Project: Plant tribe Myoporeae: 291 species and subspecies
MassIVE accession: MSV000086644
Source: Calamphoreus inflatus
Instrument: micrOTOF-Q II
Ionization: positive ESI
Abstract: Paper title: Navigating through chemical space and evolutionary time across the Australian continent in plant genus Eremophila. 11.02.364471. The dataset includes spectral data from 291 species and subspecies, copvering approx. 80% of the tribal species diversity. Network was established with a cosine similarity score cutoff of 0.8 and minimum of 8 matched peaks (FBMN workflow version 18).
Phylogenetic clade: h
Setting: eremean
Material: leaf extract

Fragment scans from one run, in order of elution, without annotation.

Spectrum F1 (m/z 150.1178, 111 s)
106.0645;5 107.0727;100 108.0781;14

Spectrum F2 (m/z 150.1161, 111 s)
106.0641;4 107.0721;100 108.0803;12

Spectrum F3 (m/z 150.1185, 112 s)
106.0640;4 107.0730;100 108.0791;13

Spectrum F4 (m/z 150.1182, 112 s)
107.0728;100 108.0792;13

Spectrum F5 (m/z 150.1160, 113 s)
106.0643;6 107.0730;100 108.0784;13

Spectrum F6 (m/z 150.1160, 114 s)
106.0629;5 107.0732;100 108.0787;10

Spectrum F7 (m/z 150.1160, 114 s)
79.0540;3 92.0489;3 107.0731;100 108.0784;13

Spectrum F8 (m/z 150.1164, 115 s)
92.0494;4 106.0658;5 107.0729;100 108.0795;15

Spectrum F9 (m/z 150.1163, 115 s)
106.0648;8 107.0726;100 108.0788;11

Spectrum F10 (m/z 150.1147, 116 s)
106.0643;4 107.0729;100 108.0787;12

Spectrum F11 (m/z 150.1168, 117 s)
106.0670;4 107.0732;100 108.0784;12

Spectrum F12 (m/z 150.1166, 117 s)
106.0647;5 107.0726;100 108.0807;11

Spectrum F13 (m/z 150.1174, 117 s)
106.0650;5 107.0731;100 108.0792;13

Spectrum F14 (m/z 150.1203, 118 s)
92.0483;3 106.0656;4 107.0727;100 108.0781;10

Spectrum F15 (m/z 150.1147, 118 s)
106.0652;4 107.0726;100 108.0781;12

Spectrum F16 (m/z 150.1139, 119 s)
106.0647;4 107.0723;100 108.0780;11

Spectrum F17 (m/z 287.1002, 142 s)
69.0340;24 77.0386;13 78.0486;6 83.0489;10 85.0269;18 105.0328;100 106.0388;6 111.0450;5 123.0581;7 175.1665;6

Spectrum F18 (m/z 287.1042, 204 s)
69.0339;14 77.0388;13 81.0331;5 83.0491;12 85.0275;12 87.0460;7 105.0330;100 106.0332;8 111.0533;4 129.0537;9

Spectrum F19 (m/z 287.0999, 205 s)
69.0319;20 77.0380;13 99.0467;5 105.0324;100 106.0364;8 123.0417;6

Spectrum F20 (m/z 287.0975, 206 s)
69.0348;25 77.0382;12 83.0495;7 85.0277;13 91.0351;5 103.0389;7 105.0340;100 106.0400;10 111.0421;7 147.1218;5

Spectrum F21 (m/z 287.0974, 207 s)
69.0332;10 70.0372;5 77.0378;22 83.0476;5 85.0309;14 105.0340;100 106.0361;15 111.0456;8 129.0529;7

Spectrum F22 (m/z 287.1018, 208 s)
69.0333;19 77.0374;12 83.0533;4 85.0285;12 105.0343;100 106.0357;6

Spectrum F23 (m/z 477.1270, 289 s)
97.0329;7 135.0426;4 137.0692;4 153.0535;4 163.0389;100 164.0370;7 177.0538;11 287.0919;3 315.0991;5 325.0948;11

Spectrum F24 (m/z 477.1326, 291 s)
97.0323;7 123.0521;5 145.0299;6 153.0544;12 163.0399;100 164.0432;11 181.0507;8 307.0768;6 325.0927;12 326.0866;6

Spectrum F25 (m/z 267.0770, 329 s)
69.0306;7 77.0356;15 78.0377;6 81.0318;9 85.0278;7 99.0403;9 105.0328;100 106.0400;8 107.0837;10 145.0982;5

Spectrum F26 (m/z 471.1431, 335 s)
71.0491;30 85.0279;45 129.0555;19 147.0673;11 163.0383;100 164.0430;16 309.0958;6 310.0915;5 325.0874;14 326.1076;6

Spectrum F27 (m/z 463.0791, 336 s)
85.0293;10 147.0412;4 153.1605;4 177.0521;4 287.0532;100 288.0502;12 303.0487;83 303.2021;4 304.0615;7

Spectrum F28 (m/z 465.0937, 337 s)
85.0267;15 127.0356;4 287.0564;23 287.1462;3 288.0576;9 303.0505;100 303.1401;5 304.0531;19

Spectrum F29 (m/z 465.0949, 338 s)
85.0275;12 109.0258;3 127.0423;5 145.0491;3 287.0557;16 288.0627;4 303.0492;100 304.0526;14

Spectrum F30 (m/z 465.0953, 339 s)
85.0291;13 97.0279;6 127.0377;5 145.0508;6 287.0552;12 288.0600;7 303.0504;100 304.0492;19

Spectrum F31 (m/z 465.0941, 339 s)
85.0286;14 97.0294;5 127.0378;4 145.0513;5 287.0508;8 288.0514;5 303.0479;100 304.0512;15 305.0536;3

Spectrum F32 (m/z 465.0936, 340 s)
85.0281;11 97.0302;3 127.0386;5 145.0483;3 287.0524;11 288.0593;3 303.0499;100 304.0510;16

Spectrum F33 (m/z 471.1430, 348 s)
71.0483;29 85.0283;46 129.0544;21 147.0654;7 163.0391;100 164.0413;8 181.0529;3 325.0917;10

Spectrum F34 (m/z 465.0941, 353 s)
85.0274;12 127.0380;3 145.0490;5 287.0533;4 303.0488;100 304.0511;19

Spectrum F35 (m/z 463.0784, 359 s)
287.0543;100 288.0560;14 303.0465;13 304.0730;3

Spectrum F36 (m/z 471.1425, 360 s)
71.0485;27 85.0282;31 129.0547;17 147.0657;5 163.0383;100 164.0439;6 181.0495;4 325.0898;11

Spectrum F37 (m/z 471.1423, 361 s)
71.0491;28 85.0284;38 129.0542;23 147.0641;7 163.0385;100 164.0431;8 181.0499;4 325.0874;13

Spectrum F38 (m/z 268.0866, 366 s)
77.0387;7 93.0663;7 105.0329;100 106.0329;7 106.0609;7 134.0619;8 135.0709;7 159.0782;10 240.1010;26 241.0869;6

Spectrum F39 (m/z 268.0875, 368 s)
77.0390;25 81.0333;11 105.0340;100 106.0371;8 123.0398;8 129.0704;8 173.1180;8 187.0668;8 240.1010;37 240.1441;9

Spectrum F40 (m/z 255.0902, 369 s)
77.0367;5 79.0531;13 105.0374;3 105.0691;50 106.0708;8 131.0469;5 132.0523;6 133.0644;100 134.0687;7

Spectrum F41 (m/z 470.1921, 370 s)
85.0266;17 105.0347;6 105.0700;13 129.0546;8 133.0643;100 134.0670;9 163.0377;27 255.0979;36 256.1035;6 267.0845;6

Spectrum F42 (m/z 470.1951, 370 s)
71.0478;11 85.0260;11 105.0706;9 129.0530;6 133.0643;100 134.0685;13 163.0375;29 255.0981;38 256.0995;19 267.0865;6

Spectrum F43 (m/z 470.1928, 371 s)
71.0472;7 105.0693;14 133.0650;100 134.0669;16 151.0737;5 163.0381;22 164.0426;6 255.0995;51 256.1005;12 325.0880;6

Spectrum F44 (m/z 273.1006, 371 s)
77.0356;9 79.0541;13 93.0692;18 103.0573;7 105.0332;58 105.0696;100 106.0340;6 106.0760;14 121.0641;7 123.0455;4

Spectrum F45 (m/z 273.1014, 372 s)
77.0388;13 79.0533;10 93.0693;18 103.0515;10 104.0705;5 105.0331;46 105.0685;100 106.0714;6 121.0650;9 133.0639;5

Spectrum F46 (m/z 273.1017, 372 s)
77.0368;8 78.0394;5 79.0535;17 93.0706;5 103.0536;10 105.0328;33 105.0688;100 106.0719;9

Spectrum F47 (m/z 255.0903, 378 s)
77.0379;4 79.0536;10 103.0543;4 105.0692;54 106.0714;6 133.0647;100 134.0681;9

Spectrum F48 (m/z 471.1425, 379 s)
85.0285;10 105.0683;10 133.0651;100 134.0658;10 163.0381;85 164.0463;5 255.0991;32 256.1092;4 309.1014;4 325.0817;4

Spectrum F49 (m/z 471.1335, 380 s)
85.0291;18 105.0694;8 133.0634;92 134.0659;12 147.0623;8 163.0384;100 164.0443;16 255.1022;35 256.1090;7 325.0995;6

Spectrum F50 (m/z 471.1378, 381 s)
71.0486;10 85.0266;12 129.0530;5 133.0655;48 134.0697;5 163.0383;100 164.0412;16 181.0466;4 255.0990;22 325.0898;8

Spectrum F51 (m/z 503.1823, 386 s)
85.0287;21 137.0599;100 175.0735;41 199.0779;18 279.1057;22 291.1044;18 292.1034;15 311.1279;30 312.1296;15 323.1212;39

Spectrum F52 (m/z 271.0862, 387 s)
77.0380;40 79.0549;12 91.0546;43 93.0693;81 103.0532;100 105.0319;37 105.0744;9 121.0647;89 122.0662;8 149.0618;9

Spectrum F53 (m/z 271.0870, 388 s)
77.0377;40 79.0536;25 91.0544;41 93.0692;93 103.0536;91 104.0584;10 105.0340;42 121.0639;100 131.0468;8 149.0586;14

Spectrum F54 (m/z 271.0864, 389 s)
77.0382;29 79.0541;17 91.0545;33 93.0698;81 103.0542;90 104.0587;7 105.0344;37 121.0643;100 122.0667;10 149.0623;10

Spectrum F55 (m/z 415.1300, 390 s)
69.0341;7 93.0690;6 103.0536;5 105.0331;100 106.0343;9 121.0641;10 131.0481;55 132.0501;5 149.0604;14 253.0908;6

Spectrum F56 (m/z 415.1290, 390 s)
78.0397;4 99.0416;4 105.0330;100 106.0361;10 121.0651;11 127.0387;4 128.0453;3 131.0494;53 149.0593;12 173.0489;4

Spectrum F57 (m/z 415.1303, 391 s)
93.0693;6 105.0325;100 106.0354;12 121.0643;11 127.0385;13 131.0491;54 132.0518;6 149.0599;13 253.0988;5 293.0991;4

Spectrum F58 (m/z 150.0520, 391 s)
77.0377;100 78.0465;10 79.0554;5 81.0316;5 91.0535;74 92.0571;9 93.0682;12 95.0493;8 103.0560;11 105.0465;8

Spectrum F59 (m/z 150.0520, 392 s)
77.0374;100 78.0443;11 79.0534;7 81.0346;5 91.0536;60 92.0582;11 93.0688;12 95.0481;7 103.0552;13 105.0450;10

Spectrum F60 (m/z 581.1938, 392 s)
121.0700;6 127.0393;6 131.0490;100 132.0508;8 149.0599;39 173.0462;9 191.0536;6 253.0859;19 254.0879;5 293.1026;12

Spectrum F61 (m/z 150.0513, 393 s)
77.0379;100 78.0417;10 79.0521;11 81.0349;8 91.0538;76 92.0581;6 93.0693;12 95.0483;15 103.0532;26 105.0461;11

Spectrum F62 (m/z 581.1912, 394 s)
121.0647;5 127.0400;5 131.0479;100 132.0519;9 149.0598;37 173.0427;13 191.0523;7 253.0864;21 293.1067;11 311.1055;5

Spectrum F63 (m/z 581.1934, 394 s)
105.0323;5 127.0363;5 131.0487;100 132.0545;10 149.0597;27 173.0449;5 191.0558;6 253.0836;26 254.0911;5 293.1047;11

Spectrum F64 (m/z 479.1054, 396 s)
85.0296;16 91.0379;5 97.0282;7 99.0445;4 127.0346;6 132.0535;4 145.0491;4 317.0648;100 318.0679;18

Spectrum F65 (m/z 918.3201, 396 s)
149.0576;18 253.0829;27 254.0916;6 271.0963;100 272.0948;17 415.1363;12 433.1474;43 434.1598;14 468.1848;68 469.1836;18

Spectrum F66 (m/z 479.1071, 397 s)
85.0279;12 145.0487;5 317.0649;100 318.0720;19 319.0664;5

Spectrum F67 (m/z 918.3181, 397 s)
149.0633;12 253.0885;28 254.0870;9 271.0949;100 272.1000;22 415.1396;13 433.1462;53 434.1605;17 468.1848;64 469.1947;13

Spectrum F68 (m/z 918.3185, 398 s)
149.0566;14 253.0822;25 271.0948;100 272.0977;17 273.0961;8 415.1349;8 433.1480;40 434.1478;10 468.1852;62 469.1871;14

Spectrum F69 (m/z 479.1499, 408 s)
105.0325;100 123.0423;16 127.0387;16 149.0567;23 177.0516;17 249.0762;61 250.0743;13 267.0841;34 301.0699;14 317.0637;29

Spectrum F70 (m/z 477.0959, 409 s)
97.0275;22 105.0332;99 127.0363;20 149.0577;22 177.0539;20 249.0739;93 267.0840;58 301.0715;100 302.0721;28 317.0623;31

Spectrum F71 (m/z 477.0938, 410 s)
105.0333;55 109.0271;8 123.0420;9 127.0390;10 177.0559;9 249.0739;37 267.0865;16 301.0687;100 302.0706;22 317.0598;9

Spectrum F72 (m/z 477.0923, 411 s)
85.0276;5 105.0331;34 123.0449;4 127.0415;4 149.0630;5 177.0537;8 249.0744;21 267.0840;8 301.0703;100 302.0721;21

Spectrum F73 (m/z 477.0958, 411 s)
105.0345;16 127.0372;3 249.0750;11 267.0851;6 301.0698;100 302.0747;11

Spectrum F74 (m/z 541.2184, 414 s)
93.0670;17 121.1000;100 131.0865;11 149.0948;37 167.1053;43 168.1076;18 177.0534;44 195.0691;15 311.1385;15 311.1833;12

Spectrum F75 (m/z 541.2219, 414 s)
121.1008;100 122.1055;14 123.1154;17 149.0961;56 167.1055;56 177.0548;62 195.0692;25 311.1518;18 325.1442;21 343.1593;16

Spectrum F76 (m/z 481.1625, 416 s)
97.0261;15 105.0325;100 109.0278;10 123.0441;21 127.0379;19 145.0490;11 179.0698;42 197.0790;42 249.0753;77 267.0854;66

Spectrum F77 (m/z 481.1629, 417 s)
85.0280;11 105.0329;100 123.0441;15 127.0380;18 179.0678;27 197.0806;37 215.0911;10 249.0732;57 250.0781;10 267.0852;56

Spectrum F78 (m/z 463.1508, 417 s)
85.0248;9 97.0284;13 105.0337;97 123.0441;14 127.0378;19 147.0536;10 179.0685;24 197.0804;100 249.0725;35 267.0845;26

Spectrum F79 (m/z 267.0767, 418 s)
69.0339;9 77.0374;14 81.0343;8 85.0276;7 105.0333;100 106.0358;8 123.0409;11 133.0655;6 145.1112;5 147.0911;6

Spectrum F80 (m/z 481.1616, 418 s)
97.0283;13 105.0334;100 123.0448;17 127.0387;17 145.0500;10 179.0704;34 197.0802;38 215.0891;11 249.0750;66 267.0858;59

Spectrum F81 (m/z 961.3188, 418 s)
197.0832;10 249.0748;17 267.0850;100 268.0872;10 285.1016;8 445.1489;10 463.1616;73 464.1628;17 481.1681;48 482.1704;18

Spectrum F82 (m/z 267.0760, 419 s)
69.0339;8 77.0389;12 79.0512;4 81.0328;16 85.0293;11 99.0399;4 105.0338;100 106.0347;6 123.0415;8 125.0614;5

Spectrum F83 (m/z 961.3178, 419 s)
197.0819;9 249.0740;17 267.0851;100 268.0868;13 285.1003;6 445.1494;13 463.1568;63 464.1710;14 481.1696;40 482.1733;8

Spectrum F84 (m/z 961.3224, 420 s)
197.0796;11 231.0637;6 249.0769;19 267.0848;100 268.0879;17 445.1526;11 463.1607;62 464.1611;21 481.1677;38 482.1701;11

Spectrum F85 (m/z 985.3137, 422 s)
131.0479;9 267.0862;4 293.0993;100 294.0990;11 463.1582;4 481.1670;4 507.1121;12 508.1278;3

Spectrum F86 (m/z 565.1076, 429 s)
85.0269;10 109.0273;7 127.0389;24 145.0550;4 159.0306;7 231.0472;4 317.0641;100 318.0579;15 319.0577;5 359.1496;5

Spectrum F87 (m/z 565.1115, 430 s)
85.0267;13 87.0064;4 127.0378;15 145.0450;5 159.0274;8 163.0276;4 231.0480;5 317.0651;100 318.0763;20 404.3062;3

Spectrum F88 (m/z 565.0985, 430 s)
85.0275;9 97.0255;6 109.0265;18 127.0408;21 145.0467;12 209.1449;6 231.0457;6 317.0641;100 318.0662;9 319.0724;7

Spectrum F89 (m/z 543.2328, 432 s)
93.0695;18 121.0988;30 123.1178;36 149.0918;22 169.1213;100 170.1228;17 177.0543;86 311.1474;25 331.1785;31 489.2160;21

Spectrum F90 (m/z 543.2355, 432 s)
81.0706;16 121.0990;30 123.1146;45 149.0966;21 151.1115;16 169.1230;93 175.0386;28 177.0544;100 195.0639;22 331.1745;41

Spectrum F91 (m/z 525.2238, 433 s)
93.0694;18 121.1012;51 123.1158;39 149.0592;16 169.1210;59 175.0388;37 177.0545;100 179.0712;16 197.0806;20 311.1456;21

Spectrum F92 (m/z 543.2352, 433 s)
121.1018;22 123.1162;46 149.0948;10 169.1211;100 170.1284;11 175.0365;18 177.0529;94 331.1732;31 345.1623;10 489.2180;12

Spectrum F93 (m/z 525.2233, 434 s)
121.1004;43 123.1177;25 149.0967;26 169.1207;61 175.0404;17 177.0545;100 179.0674;15 195.0651;14 331.1752;25 489.2228;13

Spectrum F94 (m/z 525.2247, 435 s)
93.0703;15 121.0998;34 123.1164;34 149.0965;19 151.1076;13 169.1214;75 175.0400;22 177.0553;100 311.1407;13 331.1724;17

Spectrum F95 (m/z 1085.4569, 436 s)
177.0542;100 195.0636;26 331.1758;43 489.2140;11 507.2276;42 508.2343;11 525.2283;70 526.2321;26 543.2485;49 544.2395;21

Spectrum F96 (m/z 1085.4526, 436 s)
177.0541;100 178.0595;13 195.0614;40 331.1741;58 489.2098;22 507.2179;43 508.2317;17 525.2350;88 526.2300;33 543.2397;68

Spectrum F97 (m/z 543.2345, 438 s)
121.1005;22 123.1165;40 167.1065;12 169.1226;100 170.1235;12 175.0387;14 177.0542;80 195.0648;12 331.1773;24 489.2137;13

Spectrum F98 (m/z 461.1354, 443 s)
89.0261;8 103.0532;39 105.0320;39 109.0267;14 121.0639;100 122.0683;6 127.0377;22 131.0490;18 149.0579;72 150.0647;8

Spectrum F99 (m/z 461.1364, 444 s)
85.0264;7 93.0695;18 103.0524;60 105.0329;47 121.0657;100 122.0690;8 127.0391;19 131.0476;24 149.0589;80 173.0453;9

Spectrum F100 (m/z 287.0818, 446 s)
77.0356;12 79.0537;7 81.0689;15 91.0545;17 95.0488;12 105.0321;100 109.0637;22 119.0474;14 137.0589;21 147.0450;8

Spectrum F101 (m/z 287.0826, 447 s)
77.0378;12 79.0548;7 81.0685;33 91.0526;16 95.0469;12 105.0336;100 109.0632;20 119.0496;30 135.0511;8 137.0615;22

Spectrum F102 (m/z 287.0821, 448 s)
65.0395;7 77.0373;16 79.0544;6 81.0685;18 91.0551;11 95.0487;10 105.0328;100 109.0632;15 119.0466;27 137.0622;16

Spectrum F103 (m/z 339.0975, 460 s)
69.0327;6 81.0668;4 93.0725;5 97.0286;13 145.0288;18 151.0684;5 177.0529;100 177.1293;4 178.0563;16 195.0636;6

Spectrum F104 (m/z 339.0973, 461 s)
85.0643;4 93.0652;3 97.0288;6 117.0356;4 145.0264;34 151.0699;3 177.0532;100 177.1215;4 178.0555;12 193.1169;4

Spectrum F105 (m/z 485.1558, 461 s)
71.0497;28 85.0278;40 127.0354;10 129.0566;17 131.0482;27 145.0252;8 149.0638;7 177.0540;100 179.0664;7 339.1062;11

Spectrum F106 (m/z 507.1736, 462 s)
127.0356;8 131.0496;54 132.0468;5 149.0570;8 177.0557;100 178.0765;13 275.1127;10 331.0718;6 339.1134;24 340.1068;6

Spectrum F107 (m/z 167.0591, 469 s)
77.0378;89 78.0440;8 79.0520;10 81.0314;14 91.0529;100 93.0701;61 95.0495;10 103.0526;8 105.0421;16 121.0651;16

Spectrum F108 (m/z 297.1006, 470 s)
71.0091;5 77.0375;10 91.0534;9 93.0725;12 103.0539;30 121.0641;26 131.0482;100 132.0520;14 149.0618;10 163.0690;5

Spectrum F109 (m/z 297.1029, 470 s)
91.0527;8 93.0696;19 103.0531;37 105.0481;5 107.0511;11 121.0676;21 131.0488;100 132.0497;10 135.1180;5 149.0595;15

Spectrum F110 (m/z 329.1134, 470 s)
77.0362;7 85.0280;11 91.0537;7 93.0695;50 121.0639;84 122.0656;10 149.0603;33 150.0642;6 167.0693;100 168.0724;10

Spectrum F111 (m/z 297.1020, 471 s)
77.0374;10 91.0508;4 93.0691;15 103.0543;37 121.0633;28 122.0663;4 131.0490;100 132.0540;7 149.0596;16 150.0927;4

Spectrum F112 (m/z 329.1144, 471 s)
81.0332;6 85.0255;13 91.0564;7 93.0692;43 107.0486;5 121.0640;88 149.0598;41 150.0622;7 167.0695;100 168.0735;9

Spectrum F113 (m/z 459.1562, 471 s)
79.0534;7 91.0546;5 93.0691;21 103.0543;52 121.0649;100 122.0687;7 131.0486;54 132.0510;10 149.0592;71 150.0645;6

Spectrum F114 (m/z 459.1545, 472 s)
79.0535;5 93.0699;17 103.0543;44 121.0639;100 122.0667;7 131.0484;55 132.0508;5 149.0584;67 150.0610;6 279.0962;5

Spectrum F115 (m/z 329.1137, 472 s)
69.0322;9 85.0268;18 91.0538;8 93.0699;39 121.0650;94 122.0666;8 149.0589;57 150.0598;13 167.0694;100 168.0696;11

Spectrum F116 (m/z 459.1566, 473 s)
77.0375;4 79.0538;5 91.0537;5 93.0704;18 103.0529;54 121.0644;100 122.0682;8 131.0485;55 149.0589;74 150.0631;4

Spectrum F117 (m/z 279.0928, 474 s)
103.0550;5 130.0715;4 131.0498;100 131.0867;10 132.0517;12

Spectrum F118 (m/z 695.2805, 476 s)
97.0270;30 167.0324;100 168.0341;11 177.0536;93 178.0567;14 207.1352;29 245.0794;12 291.0845;99 292.0850;21 309.0971;42
